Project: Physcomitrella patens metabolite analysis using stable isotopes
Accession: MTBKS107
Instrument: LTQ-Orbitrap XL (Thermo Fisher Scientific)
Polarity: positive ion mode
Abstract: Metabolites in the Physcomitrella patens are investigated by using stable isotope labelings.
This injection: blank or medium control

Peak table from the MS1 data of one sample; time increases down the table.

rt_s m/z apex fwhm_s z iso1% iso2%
436 197.081 5.0e3 301 - - -
436 283.017 5.0e3 323 - - -
436 338.254 4.2e3 109 - - -
436 310.223 3.9e3 43 - - -
436 251.035 3.4e3 15 - - -
439 310.016 7.4e3 665 - - -
439 268.212 3.7e3 15 - - -
439 176.922 3.3e3 51 - - -
439 272.186 3.2e3 40 - - -
439 510.186 3.1e3 79 - - -
441 1221.992 5.2e3 541 - - -
441 189.967 5.0e3 38 - - -
441 227.053 4.4e3 25 - - -
441 210.009 4.2e3 30 - - -
441 523.095 4.0e3 82 - - -
441 203.975 3.7e3 38 - - -
441 164.136 3.7e3 18 - - -
441 326.031 3.5e3 15 - - -
441 157.086 3.1e3 45 - - -
441 224.149 3.1e3 20 - - -
444 255.066 1.5e4 30 - - -
444 210.054 6.8e3 38 - - -
444 274.076 4.8e3 30 - - -
444 272.222 4.0e3 91 - - -
444 182.981 3.8e3 63 - - -
444 175.090 3.5e3 120 - - -
444 268.176 3.4e3 84 - - -
444 188.643 3.2e3 267 - - -
444 253.220 3.2e3 25 - - -
446 205.086 5.5e3 173 - - -
446 334.332 4.5e3 35 - - -
446 290.913 4.4e3 43 - - -
446 743.196 4.3e3 455 - - -
446 395.981 3.8e3 33 - - -
446 242.139 3.8e3 112 - - -
446 188.616 3.5e3 18 - - -
449 723.380 1.3e4 69 - - -
449 444.058 1.2e4 249 - - -
449 442.061 1.1e4 104 - - -
449 660.165 9.9e3 189 - - -
449 579.130 9.1e3 258 - - -
449 195.083 7.8e3 38 - - -
449 687.184 6.7e3 86 - - -
449 334.007 6.1e3 241 - - -
449 163.956 5.6e3 33 - - -
449 374.063 5.1e3 649 - - -
449 338.001 4.8e3 87 - - -
449 739.202 4.5e3 585 - - -
449 364.325 3.8e3 435 - - -
449 768.219 3.7e3 28 - - -
449 275.073 3.6e3 22 - - -
449 326.254 3.2e3 20 - - -
451 223.040 1.5e4 40 - - -
451 554.108 1.5e4 207 - - -
451 615.327 1.3e4 125 - - -
451 509.270 9.8e3 41 - - -
451 208.058 9.1e3 25 - - -
451 242.050 8.9e3 30 - - -
451 525.092 8.5e3 33 - - -
451 168.983 8.4e3 35 - - -
451 668.372 8.0e3 95 - - -
451 425.245 7.9e3 130 - - -
451 401.217 7.8e3 69 - - -
451 262.165 7.7e3 38 - - -
451 741.199 7.2e3 233 - - -
451 190.048 6.6e3 25 - - -
451 662.162 5.8e3 35 - - -
451 633.146 5.2e3 223 - - -
451 398.257 5.0e3 263 - - -
451 154.122 4.8e3 18 - - -
451 617.324 4.7e3 97 - - -
451 196.097 4.5e3 268 - - -
451 254.969 4.3e3 177 - - -
451 393.220 4.3e3 25 - - -
451 204.159 4.1e3 242 - - -
451 635.143 3.9e3 23 - - -
451 184.933 3.8e3 50 - - -
451 260.060 3.8e3 28 - - -
451 849.253 3.6e3 25 - - -
451 271.917 3.5e3 25 - - -
451 262.179 3.4e3 20 - - -
454 478.257 1.5e4 51 - - -
454 721.383 1.3e4 66 - - -
454 190.975 9.0e3 30 - - -
454 299.913 8.6e3 33 - - -
454 336.004 7.5e3 109 - - -
454 658.168 7.4e3 349 - - -
454 561.289 7.0e3 33 - - -
454 363.023 5.8e3 43 - - -
454 455.232 5.4e3 38 - - -
454 168.123 4.6e3 84 - - -
454 210.170 3.8e3 91 - - -
454 128.107 3.8e3 33 - - -
454 465.377 3.7e3 171 - - -
454 604.152 3.7e3 151 - - -
454 388.045 3.5e3 100 - - -
454 578.366 3.3e3 13 - - -
456 219.001 1.7e4 38 - - -
456 270.004 1.6e4 48 - - -
456 588.308 1.1e4 112 - - -
